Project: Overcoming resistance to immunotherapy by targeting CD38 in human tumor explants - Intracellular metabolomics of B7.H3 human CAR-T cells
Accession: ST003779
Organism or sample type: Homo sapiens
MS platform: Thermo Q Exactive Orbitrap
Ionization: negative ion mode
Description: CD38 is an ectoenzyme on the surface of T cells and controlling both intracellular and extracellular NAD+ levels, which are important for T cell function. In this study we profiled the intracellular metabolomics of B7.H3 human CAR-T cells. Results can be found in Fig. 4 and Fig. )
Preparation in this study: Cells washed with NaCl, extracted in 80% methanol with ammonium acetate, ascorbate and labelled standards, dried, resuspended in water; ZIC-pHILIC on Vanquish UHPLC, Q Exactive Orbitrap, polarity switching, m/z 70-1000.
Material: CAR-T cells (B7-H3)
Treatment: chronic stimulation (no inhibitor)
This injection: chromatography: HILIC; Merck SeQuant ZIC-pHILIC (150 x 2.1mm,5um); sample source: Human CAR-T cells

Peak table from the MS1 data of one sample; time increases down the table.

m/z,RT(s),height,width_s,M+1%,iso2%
463.072,338,4.0e5,42,-,-
246.033,342,3.1e5,39,-,-
116.035,343,3.2e5,20,-,-
400.868,343,2.0e5,27,-,-
301.056,344,1.7e5,69,-,-
307.056,345,3.1e5,49,-,-
300.053,346,2.0e5,28,-,-
334.896,346,1.7e5,30,37,-
294.993,350,8.1e5,98,-,-
154.051,350,3.0e5,63,-,-
371.974,350,2.2e5,53,-,-
198.040,352,6.2e5,64,-,-
111.020,352,3.3e5,35,-,-
344.976,353,2.2e5,41,-,-
171.041,356,1.7e5,15,-,-
206.067,357,3.8e5,33,-,-
131.090,357,2.7e5,16,-,-
232.924,360,4.1e5,15,-,-
136.101,360,3.7e5,16,-,-
267.073,361,2.4e5,19,-,-
277.056,366,1.7e5,35,-,-
390.067,370,2.2e5,32,-,-
71.014,371,6.3e5,53,-,-
112.988,371,5.9e5,11,-,-
301.020,372,7.1e5,36,14,-
161.009,372,5.1e5,37,-,-
177.040,372,2.4e5,19,-,-
185.009,372,2.0e5,51,-,-
189.004,373,6.1e5,59,7,-
204.970,373,2.9e5,67,-,-
381.031,373,2.0e5,23,-,-
289.037,374,3.4e5,16,-,-
187.042,374,2.9e5,22,-,-
355.051,374,2.9e5,29,-,-
172.025,377,8.1e5,36,6,-
390.981,377,2.1e5,44,-,-
226.996,378,1.4e6,28,-,-
99.008,378,1.3e6,36,5,-
364.052,378,1.1e6,27,-,-
347.025,378,9.5e5,26,14,-
190.035,378,7.9e5,32,-,-
383.046,378,7.4e5,25,18,-
228.993,378,4.7e5,28,-,-
148.043,378,2.6e5,18,-,-
102.019,378,2.5e5,32,-,-
209.030,378,2.3e5,28,-,-
208.985,378,2.0e5,32,-,-
354.960,378,1.7e5,35,-,-
112.988,379,6.9e5,11,-,-
201.088,379,5.7e5,16,10,86
391.032,379,4.3e5,26,15,-
319.030,379,2.5e5,40,-,-
132.056,381,7.6e5,7,-,-
171.067,381,3.4e5,5,-,-
145.052,381,3.3e5,5,-,-
121.052,381,2.9e5,5,-,-
159.067,381,2.7e5,8,-,-
148.051,381,2.5e5,5,-,-
133.052,381,2.2e5,8,-,-
163.062,381,2.1e5,5,-,-
302.051,381,2.0e5,34,-,-
198.078,381,1.7e5,8,-,-
320.062,386,2.6e5,29,-,-
112.988,390,4.8e5,9,-,-
173.001,390,1.7e5,11,-,-
236.060,390,1.7e5,20,-,-
205.035,391,1.8e5,47,-,-
155.001,398,1.1e6,71,-,-
127.003,398,2.1e5,47,-,-
112.988,399,3.2e5,6,-,-
254.015,406,9.3e5,29,-,-
340.924,406,3.0e5,39,-,-
246.981,406,2.8e5,42,-,-
181.009,406,2.6e5,32,-,-
112.988,406,2.4e5,6,-,-
99.006,407,6.7e5,26,-,-
255.012,407,2.4e5,22,-,-
127.003,408,2.5e5,12,-,-
236.004,408,2.2e5,26,-,-
367.041,412,2.4e5,35,-,-
280.957,412,1.7e5,35,-,-
112.988,412,1.7e5,43,-,-
257.986,413,2.9e5,16,-,-
174.992,413,1.9e5,26,-,-
213.088,415,1.1e6,12,11,-
305.023,415,2.1e5,19,-,-
217.003,415,1.9e5,16,-,-
307.067,416,7.9e5,10,-,-
127.003,416,3.9e5,6,-,-
285.072,416,3.5e5,13,-,-
231.978,416,3.4e5,14,-,-
411.040,416,1.8e5,12,-,-
243.062,418,8.9e5,8,-,-
320.062,418,3.3e5,10,-,-
150.017,418,3.2e5,7,-,-
336.081,418,2.9e5,8,-,-
451.073,418,2.5e5,12,-,-
324.033,418,2.3e5,5,-,-
117.019,419,8.5e5,9,-,-
547.152,419,8.1e5,6,-,-
134.049,419,6.8e5,7,-,-
369.007,419,6.6e5,13,-,-
338.099,419,5.0e5,7,-,-
270.101,419,4.0e5,60,-,-
529.141,419,3.8e5,6,-,-
271.056,419,3.4e5,8,-,-
170.009,419,3.4e5,17,-,-
343.028,419,3.3e5,6,-,-
227.067,419,3.2e5,9,-,-
313.067,419,3.0e5,9,-,-
301.056,419,2.7e5,9,-,-
363.020,419,2.5e5,10,-,-
435.077,419,2.4e5,8,-,-
550.139,419,2.4e5,6,-,-
264.096,419,2.3e5,8,-,-
315.072,419,2.3e5,10,-,-
420.078,419,2.1e5,5,-,-
199.072,419,2.1e5,10,-,-
569.135,419,1.9e5,5,-,-
445.073,419,1.7e5,6,-,-
274.056,420,1.5e6,9,14,9
142.998,420,1.4e6,5,-,-
142.014,420,1.4e6,5,-,-
305.051,420,1.3e6,9,14,-
317.051,420,1.2e6,10,-,-
182.093,420,1.0e6,8,-,-
146.046,420,9.7e5,7,-,-
417.067,420,9.3e5,9,13,-
329.051,420,9.2e5,10,-,-
254.078,420,8.6e5,9,18,-
156.030,420,8.1e5,7,-,-
251.003,420,6.2e5,8,-,-
247.045,420,5.6e5,14,-,-
202.072,420,5.3e5,8,-,-
214.035,420,4.6e5,8,-,-
73.029,420,4.5e5,12,-,-
377.072,420,4.4e5,10,-,-
257.030,420,4.3e5,19,-,-
194.991,420,4.1e5,28,-,-
212.056,420,3.9e5,10,-,-
126.019,420,3.7e5,22,-,-
303.052,420,3.7e5,6,-,-
213.040,420,3.6e5,10,-,-
387.057,420,3.5e5,8,-,-
221.066,420,3.3e5,7,-,-
469.071,420,3.3e5,6,-,-
167.046,420,3.0e5,13,-,-
377.036,420,2.9e5,6,-,-
177.040,420,2.8e5,21,-,-
140.035,420,2.8e5,15,-,-
256.046,420,2.7e5,17,-,-
154.051,420,2.7e5,10,-,-
172.061,420,2.7e5,7,-,-
270.073,420,2.5e5,9,-,-
385.088,420,2.3e5,8,-,-
184.025,420,2.3e5,9,-,-
184.061,420,2.3e5,8,-,-
329.032,420,2.1e5,5,-,-
141.006,420,2.0e5,6,-,-
240.051,420,2.0e5,16,-,-
319.047,420,1.9e5,8,-,-
124.040,420,1.9e5,36,-,-
218.066,420,1.8e5,10,-,-
463.084,420,1.8e5,7,-,-
250.007,420,1.7e5,7,-,-
294.083,420,1.7e5,7,-,-
272.040,420,1.7e5,19,-,-
465.099,421,1.2e6,7,15,-
88.988,421,9.1e5,9,-,-
331.067,421,8.8e5,17,19,-
311.052,421,8.3e5,7,14,14
114.019,421,6.8e5,10,-,-
389.072,421,5.5e5,9,-,-
286.056,421,4.9e5,9,-,-
203.019,421,4.8e5,8,-,-
211.024,421,4.8e5,12,-,-
83.014,421,4.6e5,15,-,-
243.051,421,4.6e5,8,-,-
113.024,421,4.2e5,13,-,-
347.042,421,4.2e5,7,-,-
244.046,421,3.1e5,20,-,-
227.019,421,3.0e5,16,-,-
139.051,421,3.0e5,24,-,-
125.024,421,2.9e5,58,-,-
328.067,421,2.8e5,9,-,-
170.993,421,2.8e5,16,-,-
373.041,421,2.7e5,6,-,-
333.046,421,2.5e5,9,-,-
136.040,421,2.5e5,8,-,-
373.021,421,2.4e5,5,-,-
128.983,421,2.4e5,6,-,-
125.035,421,2.3e5,9,-,-
200.056,421,2.3e5,9,-,-
407.073,421,2.3e5,10,-,-
230.030,421,2.2e5,7,-,-
412.099,421,2.0e5,8,-,-
137.024,421,2.0e5,74,-,-
357.046,421,2.0e5,15,-,-
118.051,421,2.0e5,6,-,-
170.046,421,1.9e5,14,-,-
